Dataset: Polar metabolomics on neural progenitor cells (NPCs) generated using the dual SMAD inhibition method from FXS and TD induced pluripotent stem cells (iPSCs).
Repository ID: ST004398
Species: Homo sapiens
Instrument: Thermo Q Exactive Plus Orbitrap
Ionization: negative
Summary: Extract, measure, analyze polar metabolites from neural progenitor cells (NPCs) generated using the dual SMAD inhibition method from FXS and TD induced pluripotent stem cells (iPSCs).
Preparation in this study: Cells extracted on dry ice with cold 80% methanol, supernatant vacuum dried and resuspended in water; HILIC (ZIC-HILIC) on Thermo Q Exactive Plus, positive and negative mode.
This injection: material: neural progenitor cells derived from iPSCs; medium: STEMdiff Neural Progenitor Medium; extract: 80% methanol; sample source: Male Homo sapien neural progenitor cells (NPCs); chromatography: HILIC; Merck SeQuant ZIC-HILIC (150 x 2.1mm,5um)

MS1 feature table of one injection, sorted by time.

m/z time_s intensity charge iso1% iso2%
220.101 401 1.5e5 - - -
176.093 401 1.3e5 - - -
326.188 401 1.2e5 - - -
163.069 401 1.2e5 - - -
144.019 402 2.2e5 - - -
119.043 402 2.2e5 - - -
197.057 402 1.6e5 - - -
105.018 402 1.6e5 - - -
186.041 402 1.6e5 - - -
121.003 402 1.5e5 - - -
142.050 402 1.4e5 - - -
171.030 402 1.2e5 - - -
170.071 402 1.2e5 - - -
141.020 402 1.2e5 - - -
199.081 402 1.2e5 - - -
131.060 402 1.2e5 - - -
195.067 402 1.2e5 - - -
317.112 402 2.2e5 1 12 -
118.003 403 3.2e5 - - -
140.985 403 3.2e5 - - -
440.148 403 2.2e5 - - -
294.179 403 1.6e5 - - -
339.200 403 1.5e5 - - -
185.111 403 1.5e5 - - -
190.081 403 1.2e5 - - -
297.153 403 1.2e5 - - -
405.105 404 3.2e5 - - -
169.097 405 2.6e5 - - -
187.108 405 2.4e5 - - -
99.007 405 1.9e5 - - -
399.097 405 1.8e5 1 21 -
209.067 405 1.5e5 - - -
148.070 405 1.3e5 - - -
163.039 405 1.3e5 - - -
259.130 405 1.3e5 - - -
354.083 405 1.2e5 - - -
167.045 405 1.1e5 - - -
151.060 406 5.7e5 - - -
208.934 406 1.2e5 - - -
391.155 406 2.3e5 1 22 -
242.041 408 4.2e5 1 13 -
367.118 408 2.1e5 1 17 -
218.022 408 1.7e5 - - -
116.070 409 1.1e6 - - -
174.954 409 2.1e5 - - -
200.023 409 1.9e5 - - -
203.051 409 1.5e5 - - -
164.071 409 1.3e5 - - -
308.013 409 1.6e5 1 10 -
117.019 412 8.3e5 - - -
170.996 412 6.9e5 - - -
147.030 412 6.8e5 - - -
229.084 412 5.2e5 - - -
217.073 412 4.3e5 - - -
172.051 412 4.0e5 - - -
240.089 412 3.7e5 - - -
146.046 412 3.6e5 - - -
118.003 412 3.5e5 - - -
124.014 412 3.5e5 - - -
174.041 412 2.9e5 - - -
253.085 412 2.7e5 - - -
220.084 412 2.6e5 - - -
100.998 412 2.5e5 - - -
109.003 412 2.2e5 - - -
186.041 412 2.2e5 - - -
194.056 412 2.1e5 - - -
186.066 412 2.1e5 - - -
164.057 412 2.1e5 - - -
151.070 412 2.0e5 - - -
216.052 412 2.0e5 - - -
92.013 412 2.0e5 - - -
181.051 412 2.0e5 - - -
163.050 412 1.9e5 - - -
215.057 412 1.9e5 - - -
144.019 412 1.9e5 - - -
214.109 412 1.8e5 - - -
189.089 412 1.8e5 - - -
123.066 412 1.8e5 - - -
170.071 412 1.8e5 - - -
149.071 412 1.7e5 - - -
209.067 412 1.7e5 - - -
195.052 412 1.7e5 - - -
179.093 412 1.7e5 - - -
192.088 412 1.7e5 - - -
207.052 412 1.7e5 - - -
253.121 412 1.6e5 - - -
204.052 412 1.6e5 - - -
188.082 412 1.5e5 - - -
174.030 412 1.4e5 - - -
139.061 412 1.4e5 - - -
112.003 412 1.3e5 - - -
228.099 412 1.3e5 - - -
110.071 412 1.3e5 - - -
175.098 412 1.3e5 - - -
160.087 412 1.2e5 - - -
167.045 412 1.2e5 - - -
143.070 413 2.0e5 - - -
91.039 413 1.9e5 - - -
124.059 413 1.4e5 - - -
129.029 413 1.3e5 - - -
154.025 413 1.3e5 - - -
173.957 416 3.0e5 - - -
360.088 416 1.4e5 1 18 -
140.964 416 1.3e5 - - -
154.946 418 7.5e5 - - -
100.984 418 4.3e5 - - -
117.020 418 3.8e5 - - -
96.976 418 3.5e5 - - -
162.959 418 2.7e5 - - -
122.966 418 1.7e5 - - -
115.002 418 1.7e5 - - -
194.939 418 1.6e5 - - -
185.111 418 1.4e5 - - -
228.932 418 1.3e5 - - -
156.942 418 1.2e5 - - -
348.087 419 3.1e5 1 20 -
84.044 420 1.5e5 - - -
222.098 420 1.3e5 - - -
101.034 420 1.3e5 - - -
74.992 422 2.2e5 - - -
134.054 422 1.2e5 - - -
206.030 422 1.2e5 - - -
132.029 423 1.3e5 - - -
212.075 425 1.8e5 - - -
151.070 425 1.3e5 - - -
361.008 426 5.5e5 1 14 9
315.094 426 3.2e5 - - -
206.103 426 2.9e5 - - -
90.970 426 2.5e5 - - -
135.023 426 1.8e5 - - -
141.016 426 1.4e5 - - -
360.011 426 1.3e5 - - -
171.077 426 1.2e5 - - -
283.030 428 6.7e5 1 9 -
268.104 428 1.9e5 - - -
243.062 428 1.3e5 - - -
165.018 428 1.2e5 - - -
322.083 428 5.0e5 - - -
366.109 428 3.8e5 - - -
327.057 428 3.6e5 - - -
383.114 429 1.8e5 - - -
153.016 429 1.7e5 - - -
279.053 429 1.2e5 - - -
239.004 429 4.8e5 - - -
316.097 429 2.7e5 1 20 -
238.007 429 1.2e5 - - -
113.023 430 4.9e5 - - -
290.088 430 4.4e5 - - -
334.992 430 3.3e5 1 13 6
316.981 430 2.3e5 - - -
282.034 430 1.5e5 - - -
196.074 430 1.3e5 - - -
308.995 432 1.3e5 - - -
164.038 433 1.5e5 - - -
164.071 433 1.2e5 - - -
185.154 435 1.1e5 - - -
211.001 436 7.9e5 - - -
94.037 436 1.6e5 - - -
155.045 437 1.8e5 - - -
220.084 437 1.8e5 - - -
260.980 437 1.7e5 - - -
267.025 437 1.6e5 - - -
160.070 437 1.5e5 - - -
189.089 437 1.4e5 - - -
215.057 437 1.3e5 - - -
124.014 437 1.3e5 - - -
115.002 437 1.2e5 - - -
134.054 437 1.2e5 - - -
270.946 439 3.1e5 - - -
141.029 439 2.0e5 - - -
76.987 439 1.9e5 - - -
172.829 439 1.9e5 - - -
146.046 439 1.6e5 - - -
164.835 439 1.4e5 - - -
151.070 439 1.3e5 - - -
272.944 439 3.1e5 - - -
258.982 439 1.5e5 - - -
170.832 440 4.9e5 - - -
195.810 440 4.5e5 - - -
117.020 440 3.3e5 - - -
168.835 440 2.4e5 - - -
109.003 440 1.8e5 - - -
171.831 440 1.7e5 - - -
123.030 440 1.6e5 - - -
119.035 440 1.5e5 - - -
156.041 440 1.3e5 - - -
206.068 440 1.2e5 - - -
254.882 442 3.9e5 - - -
303.002 442 3.6e5 - - -
325.095 442 2.9e5 1 14 -
199.804 442 2.8e5 - - -
143.035 442 2.2e5 - - -
83.012 442 2.1e5 - - -
178.072 442 1.5e5 - - -
118.003 442 1.5e5 - - -
106.036 442 1.4e5 - - -
174.041 442 1.3e5 - - -
192.088 442 1.3e5 - - -
106.048 442 1.3e5 - - -
332.860 442 1.3e5 - - -
176.065 442 1.2e5 - - -
149.082 442 1.2e5 - - -
252.884 442 3.7e5 - - -
293.027 442 3.5e5 - - -
262.996 443 3.3e5 - - -
238.007 443 1.9e5 - - -
190.035 443 1.6e5 - - -
329.153 443 1.5e5 - - -
260.998 443 3.5e5 - - -
239.003 445 6.0e5 - - -
162.842 445 4.4e5 - - -
212.928 445 3.6e5 - - -
110.925 445 2.1e5 - - -
289.909 445 2.0e5 - - -
372.141 445 1.6e5 - - -
360.087 445 1.5e5 1 20 -
289.070 446 6.2e5 1 14 45
138.874 446 5.1e5 - - -
211.931 446 5.0e5 - - -
136.876 446 4.6e5 - - -
164.839 446 4.4e5 - - -
112.922 446 2.2e5 - - -
295.050 446 1.9e5 - - -
165.836 446 1.6e5 - - -
166.835 446 1.6e5 - - -
259.059 446 1.6e5 - - -
420.109 446 1.5e5 - - -
212.057 446 1.4e5 - - -
229.050 446 1.4e5 - - -
221.068 446 1.3e5 - - -
343.004 446 1.3e5 - - -
287.912 446 5.0e5 - - -
362.027 446 4.3e5 - - -
475.111 446 3.0e5 - - -
441.000 446 2.5e5 1 21 -
249.024 446 1.7e5 - - -
474.114 446 1.5e5 - - -
328.116 446 1.3e5 - - -
445.158 448 9.4e5 1 19 4
389.019 448 4.7e5 1 17 -
268.801 448 4.6e5 - - -
267.035 448 4.3e5 - - -
418.113 448 4.1e5 - - -
154.946 448 3.2e5 - - -
370.012 448 2.5e5 - - -
388.023 448 2.3e5 - - -
448.986 448 2.2e5 1 22 -
371.137 448 2.1e5 - - -
311.042 448 2.1e5 - - -
154.880 448 1.9e5 - - -
288.120 448 1.8e5 - - -
466.997 448 1.6e5 - - -
243.045 448 1.3e5 - - -
310.046 448 1.2e5 - - -
371.009 448 5.5e5 1 18 -
406.902 448 3.1e5 - - -
266.804 448 2.6e5 - - -
290.906 448 1.4e5 - - -
258.073 448 1.4e5 - - -
474.983 448 1.3e5 - - -
266.039 448 1.2e5 - - -
134.882 449 7.8e5 - - -
152.883 449 5.1e5 - - -
150.886 449 5.1e5 - - -
174.946 449 4.1e5 - - -
145.061 449 3.0e5 - - -
206.072 449 2.8e5 - - -
208.845 449 2.2e5 - - -
220.101 449 2.0e5 - - -
232.093 449 1.2e5 - - -
320.092 449 5.0e5 1 17 -
169.097 450 5.8e5 - - -
440.872 450 3.6e5 1 36 -
190.892 450 3.5e5 - - -
145.013 450 2.9e5 - - -
269.014 450 2.2e5 - - -
390.886 450 2.0e5 1 28 -
439.876 450 1.6e5 - - -
154.915 450 1.5e5 - - -
206.030 450 1.5e5 - - -
182.056 450 1.4e5 - - -
262.784 450 1.3e5 - - -
173.957 450 1.3e5 - - -
348.087 451 2.7e5 - - -
293.032 451 1.3e5 - - -
311.912 452 1.1e6 - - -
246.057 452 7.5e5 1 14 39
108.901 452 3.7e5 - - -
315.905 452 3.0e5 - - -
260.918 452 2.6e5 - - -
161.056 452 2.3e5 - - -
366.886 452 2.1e5 - - -
435.893 452 1.3e5 - - -
302.136 452 1.2e5 - - -
346.891 452 3.9e5 1 23 57
356.916 452 2.7e5 - - -
434.893 452 2.5e5 - - -
433.896 452 1.1e5 - - -
257.925 453 7.0e5 - - -
380.906 453 5.1e5 1 27 18
251.945 453 5.0e5 - - -
132.945 453 4.9e5 - - -
259.921 453 4.5e5 - - -
277.931 453 3.8e5 - - -
335.902 453 3.6e5 - - -
253.942 453 3.5e5 - - -
396.865 453 2.9e5 1 33 18
379.909 453 2.6e5 - - -
302.928 453 2.6e5 1 32 -
292.892 453 2.4e5 - - -
239.115 453 2.3e5 - - -
200.950 453 2.3e5 - - -
273.121 453 2.1e5 - - -
278.938 453 2.1e5 - - -
334.913 453 1.8e5 - - -
400.148 453 1.8e5 - - -
355.919 453 1.8e5 - - -
301.932 453 1.7e5 - - -
235.931 453 1.6e5 - - -
284.126 453 1.3e5 - - -
392.883 453 1.3e5 - - -
275.935 453 4.0e5 - - -
234.921 453 2.6e5 - - -
242.961 453 2.0e5 - - -
278.929 453 1.7e5 - - -
78.958 455 9.2e5 - - -
217.083 455 8.5e5 - - -
234.931 455 6.8e5 - - -
199.953 455 4.5e5 - - -
110.898 455 3.0e5 - - -
286.880 455 2.1e5 - - -
202.083 455 1.7e5 - - -
70.945 455 1.5e5 - - -
72.942 455 1.3e5 - - -
414.876 455 1.3e5 - - -
233.924 455 3.9e5 - - -
370.869 455 1.9e5 1 22 -
233.934 455 1.5e5 - - -
288.877 455 1.4e5 - - -
346.879 455 1.3e5 - - -
321.049 456 9.4e5 1 11 -
254.939 456 6.9e5 - - -
148.863 456 4.1e5 - - -
279.034 456 3.9e5 - - -
347.103 456 1.9e5 - - -
276.057 456 1.5e5 - - -
216.964 456 1.5e5 - - -
357.011 456 1.3e5 - - -
247.040 456 1.2e5 - - -
245.125 456 1.0e6 1 9 -
364.889 456 3.7e5 - - -
310.902 456 2.9e5 - - -
236.928 456 2.8e5 - - -
316.902 456 1.8e5 - - -
130.050 458 9.8e5 - - -
326.065 458 9.6e5 1 13 37
280.104 458 9.5e5 1 10 -
237.124 458 8.5e5 - - -
234.002 458 8.3e5 1 17 55
192.066 458 7.4e5 - - -
112.984 458 5.9e5 - - -
102.018 458 5.2e5 - - -
129.037 458 4.9e5 - - -
105.018 458 4.4e5 - - -
270.798 458 3.6e5 - - -
344.110 458 3.6e5 1 10 -
146.045 458 3.4e5 - - -
358.008 458 3.3e5 - - -
241.029 458 2.6e5 - - -
177.053 458 2.4e5 - - -
291.092 458 2.0e5 - - -
377.086 458 1.9e5 - - -
206.103 458 1.9e5 - - -
239.077 458 1.8e5 - - -
286.070 458 1.8e5 - - -
284.775 458 1.7e5 - - -
163.839 458 1.5e5 - - -
328.757 458 1.3e5 - - -
318.010 458 8.8e5 - - -
277.051 458 5.9e5 1 8 -
438.985 458 2.5e5 1 26 -
464.981 458 2.2e5 - - -
268.902 458 2.1e5 - - -
343.051 458 1.6e5 - - -
251.071 458 1.3e5 - - -
387.004 458 1.2e5 - - -
457.103 458 1.2e5 - - -
234.015 459 1.0e6 - - -
282.034 459 8.2e5 - - -
116.034 459 5.8e5 - - -
228.089 459 5.3e5 - - -
241.084 459 4.7e5 - - -
232.084 459 4.1e5 - - -
360.011 459 4.0e5 - - -
412.073 459 3.4e5 - - -
328.169 459 3.3e5 1 17 39
213.078 459 2.9e5 - - -
231.099 459 2.7e5 - - -
104.024 459 2.7e5 - - -
225.054 459 2.4e5 - - -
